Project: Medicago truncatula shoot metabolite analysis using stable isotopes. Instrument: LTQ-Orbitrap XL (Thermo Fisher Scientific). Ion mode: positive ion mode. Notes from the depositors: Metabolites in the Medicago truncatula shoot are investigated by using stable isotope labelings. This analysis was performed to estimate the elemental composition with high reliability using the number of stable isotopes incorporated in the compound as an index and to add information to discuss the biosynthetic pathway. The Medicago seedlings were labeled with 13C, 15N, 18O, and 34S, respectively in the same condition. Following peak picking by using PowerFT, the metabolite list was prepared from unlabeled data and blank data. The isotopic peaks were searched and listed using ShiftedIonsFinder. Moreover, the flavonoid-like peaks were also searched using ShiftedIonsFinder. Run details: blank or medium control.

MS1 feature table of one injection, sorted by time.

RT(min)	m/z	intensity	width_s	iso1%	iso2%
21.05	476.307	1.8e5	10	16	-
21.05	127.039	1.6e5	77	10	-
21.53	102.034	4.3e5	19	-	-
21.53	158.003	2.9e5	36	-	-
21.53	520.333	1.2e5	9	26	-
21.67	340.259	9.3e6	9	20	1
21.67	362.241	3.7e6	9	20	1
21.67	385.317	2.3e6	9	21	2
21.67	357.286	1.3e6	9	19	2
21.67	413.349	8.3e4	11	22	-
21.67	322.249	7.1e4	9	23	-
21.67	701.494	6.4e4	7	-	-
21.67	424.212	5.6e4	9	22	-
21.67	371.302	4.3e4	9	28	-
21.70	125.986	3.7e5	33	-	-
21.70	340.249	5.6e4	11	-	-
21.72	171.149	3.7e5	5	-	-
21.79	171.149	4.0e5	16	-	-
21.83	158.003	2.8e5	25	-	-
21.83	132.004	1.8e5	19	5	-
21.91	215.978	2.9e5	9	-	-
21.91	233.005	2.0e5	11	6	10
21.91	237.960	1.1e5	9	-	-
21.91	335.978	9.1e4	11	-	-
21.91	259.942	4.2e4	11	-	-
21.95	564.359	1.0e5	9	-	-
21.99	220.565	6.3e4	9	-	-
22.02	102.034	4.3e5	15	-	-
22.02	213.115	1.2e5	10	-	-
22.02	119.060	7.5e4	10	-	-
22.02	212.113	7.0e4	10	-	-
22.02	212.125	6.2e4	10	-	-
22.02	195.091	4.8e4	10	-	-
22.05	212.118	1.0e7	10	14	1
22.09	167.013	5.6e5	15	-	-
22.16	171.149	3.8e5	15	-	-
22.16	158.003	2.8e5	68	-	-
22.20	125.986	3.4e5	21	-	-
22.32	186.956	2.0e5	100	-	-
22.36	171.149	4.0e5	26	-	-
22.36	608.385	6.0e4	10	-	-
22.40	290.160	3.5e4	19	-	-
22.48	188.128	2.6e5	9	8	-
22.48	170.118	1.2e5	12	-	-
22.48	210.110	8.3e4	9	-	-
22.59	102.034	4.0e5	14	-	-
22.59	266.129	1.4e5	10	16	-
22.63	230.140	4.4e4	19	-	-
22.68	125.986	3.0e5	12	-	-
22.76	652.412	4.1e4	10	-	-
22.84	171.149	3.9e5	105	-	-
22.84	132.004	1.9e5	362	-	-
22.84	186.956	1.9e5	321	-	-
22.92	167.013	5.3e5	32	-	-
22.92	102.034	4.2e5	15	-	-
22.92	125.986	3.5e5	22	-	-
22.96	301.212	6.0e4	12	-	-
23.04	125.986	3.0e5	10	-	-
23.18	453.344	5.3e6	10	26	3
23.18	475.326	2.4e6	8	25	3
23.18	470.370	1.1e6	12	26	3
23.18	498.402	8.7e5	10	29	4
23.18	227.175	1.7e5	10	25	-
23.18	246.149	7.0e4	8	27	-
23.18	537.296	3.4e4	8	-	-
23.24	215.175	8.4e4	10	10	-
23.32	167.013	5.2e5	7	-	-
23.32	102.034	4.7e5	41	-	-
23.40	167.013	5.2e5	12	-	-
23.52	195.088	6.8e5	52	-	-
23.52	199.029	5.7e4	754	-	-
23.56	158.003	2.5e5	39	-	-
23.60	182.190	6.9e4	10	-	-
23.64	102.034	4.4e5	17	-	-
23.64	125.986	3.2e5	29	-	-
23.76	419.087	4.3e4	14	27	-
23.92	143.118	3.8e4	12	-	-
24.08	102.034	4.5e5	29	-	-
24.28	588.410	5.7e5	11	33	6
24.28	583.454	3.2e5	11	32	-
24.28	611.486	1.9e5	11	33	-
24.31	566.428	1.6e6	11	34	5
24.31	125.986	3.3e5	14	-	-
24.31	283.718	2.6e5	11	31	-
24.31	302.691	6.2e4	9	25	-
24.47	102.034	4.3e5	17	-	-
24.47	125.986	3.1e5	10	-	-
24.47	251.185	1.2e5	45	11	-
24.47	273.167	1.1e5	28	11	-
24.63	467.301	4.0e4	10	-	-
24.67	102.034	4.5e5	10	-	-
24.67	158.003	2.4e5	52	-	-
24.71	111.039	4.8e4	818	-	-
24.83	125.986	3.3e5	31	-	-
25.07	195.088	6.6e5	72	-	-
25.07	679.512	1.0e5	12	42	-
25.07	240.150	7.7e4	9	-	-
25.07	701.494	4.6e4	7	-	-
25.11	340.260	4.9e4	9	-	-
25.15	158.003	2.4e5	26	-	-
25.27	167.013	4.9e5	10	-	-
25.27	171.149	4.0e5	10	-	-
25.31	218.165	6.2e4	9	-	-
25.35	102.034	4.2e5	17	-	-
25.35	271.115	3.4e4	19	-	-
25.39	102.536	5.2e4	820	-	-
25.43	171.149	3.7e5	12	-	-
25.47	167.013	4.8e5	29	-	-
25.47	102.034	4.6e5	17	-	-
25.62	125.986	2.9e5	12	-	-
25.70	167.013	4.3e5	26	-	-
25.82	171.149	3.8e5	63	-	-
25.86	287.233	4.2e4	9	-	-
26.06	125.986	3.0e5	31	-	-
26.21	282.222	5.1e4	2337	-	-
26.32	102.034	4.8e5	52	-	-
26.36	143.552	4.6e4	12	-	-
26.40	167.013	4.3e5	61	-	-
26.40	155.060	7.3e4	12	-	-
26.79	102.034	4.5e5	23	-	-
26.83	274.165	4.2e4	38	20	-
26.91	209.201	4.0e4	10	-	-
27.03	173.078	7.4e4	738	-	-
27.11	211.109	7.3e5	12	8	-
27.11	155.047	2.3e5	14	-	-
27.11	336.088	6.5e4	12	-	-
27.11	233.091	5.7e4	12	-	-
27.11	175.064	4.1e4	10	-	-
27.19	102.034	4.4e5	28	-	-
27.23	113.964	5.3e4	806	-	-
27.27	309.227	5.9e4	28	16	-
27.31	331.209	6.1e4	26	17	-
27.38	207.159	1.2e5	9	-	-
27.42	195.088	6.0e5	19	-	-
27.46	110.020	7.0e4	421	-	-
27.50	207.159	8.8e5	11	10	-
27.50	224.186	5.6e5	11	13	-
27.50	102.034	4.4e5	36	-	-
27.50	229.141	3.0e5	11	11	-
27.50	252.217	9.3e4	11	16	-
27.69	216.159	8.7e4	10	-	-
27.82	125.986	3.0e5	38	-	-
27.82	290.196	4.3e4	37	12	-
27.86	167.013	4.8e5	26	-	-
27.86	171.149	3.7e5	53	-	-
27.94	167.013	5.0e5	15	-	-
27.98	102.034	3.0e5	22	-	-
28.10	167.013	5.2e5	15	-	-
28.23	167.013	4.6e5	17	-	-
28.50	171.149	3.2e5	30	-	-
28.84	102.034	3.6e5	11	-	-
28.84	125.986	2.5e5	55	-	-
28.99	102.034	4.1e5	17	-	-
29.03	171.149	3.2e5	25	-	-
29.07	207.124	8.8e4	33	-	-
29.23	171.149	3.2e5	16	-	-
29.27	295.152	5.4e4	21	14	-
29.46	195.088	5.5e5	113	-	-
29.57	102.034	3.8e5	7	-	-
29.65	102.034	3.7e5	7	-	-
29.76	125.986	2.2e5	14	-	-
29.99	171.149	3.1e5	37	-	-
30.03	230.175	1.1e5	12	-	-
30.11	102.034	3.7e5	21	-	-
30.19	195.088	5.1e5	81	-	-
30.23	167.013	3.6e5	32	-	-
30.26	102.034	3.9e5	39	-	-
30.26	315.264	6.3e4	9	-	-
30.49	171.149	2.9e5	35	-	-
30.68	325.249	8.6e4	9	-	-
30.68	347.231	4.5e4	9	-	-
30.91	102.034	3.8e5	11	-	-
30.95	167.013	3.6e5	37	-	-
30.95	125.986	2.3e5	81	-	-
30.95	166.098	3.4e4	1266	-	-
31.03	216.196	5.8e4	9	-	-
31.15	102.034	3.9e5	55	-	-
31.30	306.191	3.3e4	48	20	-
31.34	171.149	2.8e5	35	-	-
31.38	311.147	4.1e4	38	21	-
31.46	361.186	3.9e4	12	-	-
31.46	378.212	3.5e4	12	-	-
31.70	195.088	4.6e5	127	-	-
31.74	271.274	4.4e4	10	-	-
32.24	102.034	3.5e5	16	-	-
32.31	244.191	8.0e5	11	15	-
32.31	102.034	3.7e5	24	-	-
32.31	226.180	2.0e5	11	15	-
32.31	266.173	9.9e4	11	-	-
32.55	112.029	3.8e4	393	-	-
32.88	334.186	3.8e4	44	-	-
32.96	102.034	3.7e5	27	-	-
33.20	102.034	3.6e5	17	-	-
33.45	304.285	4.8e4	10	-	-
33.49	367.173	3.3e4	135	-	-
33.65	102.034	3.2e5	10	-	-
33.70	102.034	3.5e5	37	-	-
33.74	244.264	5.8e4	10	-	-
33.78	327.142	8.2e4	34	-	-
33.78	322.186	7.3e4	30	19	-
33.78	364.233	3.6e4	27	-	-
33.82	195.088	4.1e5	128	-	-
33.82	167.013	3.0e5	133	-	-
33.82	350.217	4.9e4	32	15	-
33.90	401.178	3.4e4	64	-	-
34.02	102.034	3.4e5	15	-	-
34.19	380.228	4.4e4	84	-	-
34.23	228.269	2.0e5	12	17	-
34.35	102.034	3.2e5	22	-	-
34.43	385.184	6.1e4	101	-	-
34.76	343.296	8.7e5	10	21	-
34.76	240.232	4.6e4	12	-	-
35.17	102.034	3.1e5	89	-	-
35.26	163.112	5.8e4	12	-	-
35.34	412.291	4.3e4	32	-	-
35.46	426.289	5.1e4	430	17	-
35.50	408.278	3.6e4	378	21	-
35.50	390.267	3.6e4	172	-	-
35.79	223.064	2.4e5	17	6	9
35.79	224.063	3.8e4	15	-	-
36.12	195.088	3.2e5	416	-	-
36.12	228.196	2.2e5	19	15	-
36.12	250.178	6.9e4	19	-	-
36.20	102.034	2.7e5	27	-	-
36.20	255.159	1.6e5	12	15	-
36.20	272.186	5.2e4	12	-	-
36.24	395.223	6.4e4	208	16	-
36.24	355.230	5.4e4	430	24	-
36.36	373.241	3.9e4	634	-	-
36.40	167.013	3.1e5	214	-	-
36.40	383.176	6.6e4	12	-	-
36.40	285.066	4.3e4	22	-	-
36.40	270.101	4.2e4	14	-	-
36.91	249.206	1.7e6	20	14	1
36.91	266.233	5.2e5	17	15	-
36.91	173.154	6.6e4	20	-	-
36.91	294.264	6.0e4	15	15	-
36.94	271.188	1.0e6	20	14	-
37.05	219.149	1.0e5	11	-	-
37.17	158.154	5.9e4	19	-	-
37.53	549.080	8.2e4	12	-	-
37.57	369.189	5.0e4	17	-	-
37.57	364.233	4.0e4	14	-	-
37.61	784.572	3.7e4	148	-	-
37.84	304.300	3.3e4	9	-	-
38.00	784.572	4.6e4	28	-	-
38.04	225.196	2.3e5	12	17	-
38.12	382.243	6.0e4	24	17	-
38.20	311.186	3.4e4	12	-	-
38.24	102.034	2.8e5	331	-	-
38.40	413.233	3.7e4	609	-	-
38.67	346.332	9.6e4	12	-	-
38.79	389.157	9.5e4	12	-	-
38.79	384.202	4.3e4	9	-	-
38.83	436.255	5.0e4	143	-	-
39.02	329.005	3.9e4	16	-	-
39.06	327.008	4.8e4	18	-	-
39.41	255.196	4.5e4	21	-	-
39.48	346.259	3.5e4	337	-	-
39.56	526.287	3.3e4	39	34	-
39.60	531.242	3.7e4	39	28	-
39.67	351.214	3.6e4	372	-	-
39.75	357.246	9.0e4	50	21	-
39.79	497.236	3.7e4	23	-	-
39.79	295.191	3.5e4	16	-	-
39.83	397.238	4.8e4	37	-	-
39.90	362.218	3.6e4	84	-	-
39.90	295.227	3.4e4	524	-	-
39.94	371.327	2.2e5	14	23	-
39.98	457.205	4.9e4	23	24	-
40.02	452.250	8.6e4	18	20	-
40.17	440.286	8.1e4	23	22	-
40.24	226.155	3.4e4	259	-	-
40.43	372.348	5.9e4	9	-	-
40.47	517.205	5.2e4	11	-	-
40.62	378.213	8.5e4	16	21	-
40.65	325.256	3.5e4	367	-	-
40.69	343.267	3.8e5	102	20	4
40.69	383.259	1.2e5	36	19	-
40.77	284.331	2.8e5	11	23	-
40.77	288.254	3.6e4	13	-	-
40.88	101.071	8.0e4	1525	-	-
41.18	382.247	3.3e4	46	-	-
41.28	359.262	9.9e4	536	-	-
41.39	358.368	1.6e5	11	22	-
41.54	410.762	8.6e4	439	40	-
41.54	314.342	6.4e4	11	-	-
41.61	392.228	4.5e4	70	-	-
41.72	721.467	3.5e4	384	-	-
41.75	374.363	1.3e6	12	26	3
41.85	326.379	3.6e5	12	24	-
41.89	399.264	4.8e4	351	-	-
42.03	223.064	9.0e4	13	-	-
42.03	297.083	7.3e4	15	23	-
42.03	498.328	6.8e4	26	27	-
42.03	394.244	5.8e4	473	-	-
42.14	517.205	9.9e4	15	24	-
42.14	512.250	4.4e4	13	-	-
42.24	565.351	7.9e4	704	-	-
42.24	281.081	3.7e4	19	-	-
42.28	411.264	4.2e4	303	-	-
42.35	378.213	4.9e4	19	-	-
42.39	437.244	4.4e4	217	-	-
42.42	412.197	6.4e4	11	-	-
42.42	376.288	6.3e4	390	-	-
42.42	417.153	4.7e4	13	-	-
42.46	341.251	2.5e5	369	21	4
42.46	381.244	1.7e5	373	18	-
42.67	605.143	4.5e4	10	-	-
42.71	760.590	6.1e4	406	-	-
42.78	277.180	6.1e4	11	-	-
42.81	853.564	6.3e4	606	-	-
42.85	281.248	5.5e4	323	-	-
43.06	740.524	4.9e4	570	50	-
43.09	852.561	1.3e5	649	-	-
43.16	398.762	9.1e4	474	13	-
43.20	280.264	5.9e4	10	-	-
43.23	818.593	4.8e4	418	-	-
43.23	837.539	3.6e4	433	-	-
43.26	281.157	1.5e5	12	16	-
43.26	279.159	4.0e4	19	-	-
43.33	749.534	1.9e5	562	-	-
43.36	400.379	7.6e4	14	31	-
43.40	757.558	1.1e5	528	-	-
43.40	360.363	6.9e4	8	-	-
43.40	761.591	3.5e4	458	-	-
43.47	814.561	6.7e4	460	-	-
43.47	833.519	5.7e4	480	-	-
43.47	792.566	5.4e4	458	-	-
43.57	578.523	1.2e5	515	-	-
43.57	740.545	6.1e4	661	-	-
43.61	328.275	5.6e4	599	-	-
43.64	329.287	4.1e4	515	-	-
43.64	467.374	3.4e4	506	-	-
43.68	556.370	6.0e4	29	34	-
43.85	687.461	5.6e4	595	-	-
43.88	280.264	5.6e4	12	-	-
43.91	791.564	2.0e5	555	-	-
43.91	575.504	2.0e5	548	-	-
43.91	552.508	5.4e4	514	-	-
43.95	836.538	1.3e5	545	-	-
43.95	858.520	3.6e4	397	-	-
44.15	771.516	8.6e4	612	-	-
44.22	790.560	4.4e5	586	-	-
44.32	280.264	1.5e5	20	18	-
44.32	582.608	4.3e4	413	-	-
44.32	573.489	3.9e4	472	-	-
44.39	327.272	2.6e5	632	-	-
44.42	703.456	4.9e4	574	-	-
44.48	577.520	2.9e5	537	-	-
44.58	783.574	8.8e5	528	12	-
44.58	835.534	2.7e5	577	-	-
44.58	756.555	2.6e5	497	-	-
44.58	698.485	1.8e5	541	-	-
44.58	551.504	1.3e5	564	-	-
44.58	576.508	8.4e4	501	-	-
44.58	723.518	7.1e4	465	47	-
44.58	579.366	5.6e4	624	-	-
44.62	585.618	3.9e4	426	-	-
44.65	327.078	5.4e4	14	-	-
44.68	695.465	1.0e5	643	-	-
44.72	712.502	4.0e4	409	-	-
44.78	766.560	1.7e5	726	-	-
44.81	786.603	1.5e5	549	53	-
44.81	750.537	9.3e4	511	-	-
44.81	345.282	6.3e4	464	-	-
44.85	782.570	1.8e6	528	-	-
44.85	784.587	4.7e5	569	57	-
44.85	599.504	9.6e4	487	-	-
44.85	297.243	8.7e4	53	18	-
44.85	583.612	4.6e4	420	-	-
44.85	605.382	3.8e4	470	-	-
44.88	673.481	3.2e5	528	-	-
44.88	774.566	5.8e4	542	-	-
44.88	816.577	5.3e4	528	-	-
44.91	857.516	6.6e4	610	-	-
44.91	798.566	5.9e4	487	48	-
44.91	822.550	4.0e4	442	-	-
44.98	805.556	3.8e4	483	-	-
45.04	297.059	3.8e4	14	-	-
45.11	318.241	4.5e4	12	-	-
45.11	772.520	4.0e4	621	-	-
45.11	705.471	3.8e4	510	-	-
45.18	674.485	1.3e5	543	-	-
45.21	772.550	5.7e4	539	54	-
45.21	614.412	4.1e4	28	-	-
45.27	699.498	5.4e4	474	-	-
45.31	767.564	7.4e4	672	-	-
45.31	744.555	5.6e4	472	-	-
45.31	786.588	4.1e4	392	-	-
45.34	697.481	4.1e5	572	-	-
45.34	742.540	5.9e4	408	-	-
45.34	584.615	5.0e4	414	-	-
45.34	699.488	3.9e4	310	-	-
45.51	581.605	3.7e4	397	-	-
45.60	696.468	4.6e4	549	-	-
45.64	235.170	7.0e4	14	-	-
45.64	745.501	4.3e4	590	-	-
45.67	711.497	9.1e4	505	-	-
45.67	600.508	4.1e4	494	-	-
